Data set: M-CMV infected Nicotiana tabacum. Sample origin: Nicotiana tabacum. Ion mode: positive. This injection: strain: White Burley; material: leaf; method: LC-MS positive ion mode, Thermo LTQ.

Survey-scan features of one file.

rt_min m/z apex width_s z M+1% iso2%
3.50 116.0 6.9e4 22 - - -
3.50 232.1 3.7e4 4 - - -
3.50 260.3 2.5e4 2 - - -
3.51 174.1 3.3e4 3 - - -
3.51 292.2 4.3e4 3 - - -
3.51 368.4 4.3e4 2 - - -
3.51 286.3 3.1e4 10 - - -
3.51 451.5 2.9e4 3 - - -
3.51 537.9 2.5e4 3 - - -
3.52 326.1 9.5e4 2 - - -
3.52 173.1 6.0e4 2 - - -
3.52 244.3 5.1e4 4 - - -
3.52 442.4 2.8e4 3 - - -
3.52 331.3 2.6e4 3 - - -
3.53 305.2 7.7e4 2 - - -
3.53 327.2 4.0e4 2 - - -
3.53 322.1 3.7e4 2 - - -
3.53 438.5 3.2e4 2 - - -
3.53 457.9 2.3e4 3 - - -
3.53 448.4 2.1e4 6 - - -
3.54 366.4 4.5e4 2 1 33 -
3.54 332.4 4.5e4 2 1 30 -
3.54 306.2 3.8e4 4 - - -
3.54 424.3 5.0e4 2 1 28 -
3.54 839.2 3.0e4 2 - - -
3.54 85.0 2.9e4 37 - - -
3.54 221.1 2.3e4 2 - - -
3.54 394.4 2.1e4 3 - - -
3.54 245.3 2.1e4 3 - - -
3.54 355.3 2.1e4 5 - - -
3.55 433.3 3.2e4 5 - - -
3.55 479.6 3.2e4 2 - - -
3.55 207.1 2.6e4 3 - - -
3.55 463.3 2.5e4 4 - - -
3.55 335.3 1.0e5 2 - - -
3.55 388.3 9.8e4 2 - - -
3.55 468.1 5.1e4 2 1 43 -
3.55 570.3 4.8e4 1 1 23 -
3.55 338.0 3.8e4 2 - - -
3.55 652.6 3.4e4 2 - - -
3.55 580.7 2.6e4 2 - - -
3.56 518.2 1.0e5 2 - - -
3.56 285.3 5.3e4 2 - - -
3.56 296.2 3.2e4 3 - - -
3.57 344.3 4.3e4 2 - - -
3.57 523.5 2.9e4 3 - - -
3.57 426.4 2.4e4 6 - - -
3.57 345.3 2.4e4 2 - - -
3.58 178.2 9.3e4 2 - - -
3.58 161.0 5.1e4 5 - - -
3.58 336.3 3.0e4 4 - - -
3.58 313.3 2.9e4 3 - - -
3.58 82.4 2.2e4 3 - - -
3.58 342.3 3.0e4 2 - - -
3.58 298.2 2.8e4 3 - - -
3.58 330.2 2.4e4 4 - - -
3.58 341.4 2.4e4 4 - - -
3.58 504.5 2.4e4 3 - - -
3.59 611.1 9.2e4 3 1 43 -
3.59 166.1 8.8e4 2 - - -
3.59 612.1 6.7e4 3 1 54 -
3.59 447.2 5.5e4 3 - - -
3.59 450.3 4.9e4 3 1 41 28
3.59 598.0 4.5e4 3 1 54 -
3.59 411.4 4.3e4 1 - - -
3.59 580.3 4.2e4 3 1 37 -
3.59 418.2 3.9e4 2 - - -
3.59 449.0 3.6e4 4 - - -
3.59 268.1 2.8e4 3 - - -
3.59 662.4 2.5e4 3 - - -
3.59 299.3 2.3e4 2 - - -
3.59 517.2 2.3e4 4 - - -
3.59 270.3 2.3e4 4 - - -
3.59 324.3 8.1e4 2 - - -
3.59 446.0 6.6e4 3 - - -
3.59 233.1 6.1e4 3 - - -
3.59 346.3 5.9e4 2 - - -
3.59 315.3 5.4e4 4 - - -
3.59 596.1 4.9e4 3 - - -
3.59 314.5 4.0e4 3 - - -
3.59 337.4 3.8e4 3 - - -
3.59 417.5 3.7e4 2 - - -
3.59 269.3 3.6e4 3 - - -
3.59 418.5 3.4e4 3 - - -
3.59 363.0 3.3e4 2 - - -
3.59 352.3 3.2e4 6 - - -
3.59 240.1 3.1e4 3 - - -
3.59 325.4 3.1e4 2 - - -
3.59 480.8 3.0e4 2 - - -
3.59 309.3 2.8e4 4 - - -
3.59 436.1 2.8e4 4 - - -
3.59 320.4 2.6e4 4 - - -
3.59 405.3 2.6e4 4 - - -
3.59 462.9 2.5e4 3 - - -
3.59 254.1 2.5e4 4 - - -
3.59 406.3 2.4e4 3 - - -
3.59 458.8 2.4e4 2 - - -
3.59 427.6 2.3e4 3 - - -
3.59 283.2 2.2e4 2 - - -
3.59 633.3 2.1e4 4 - - -
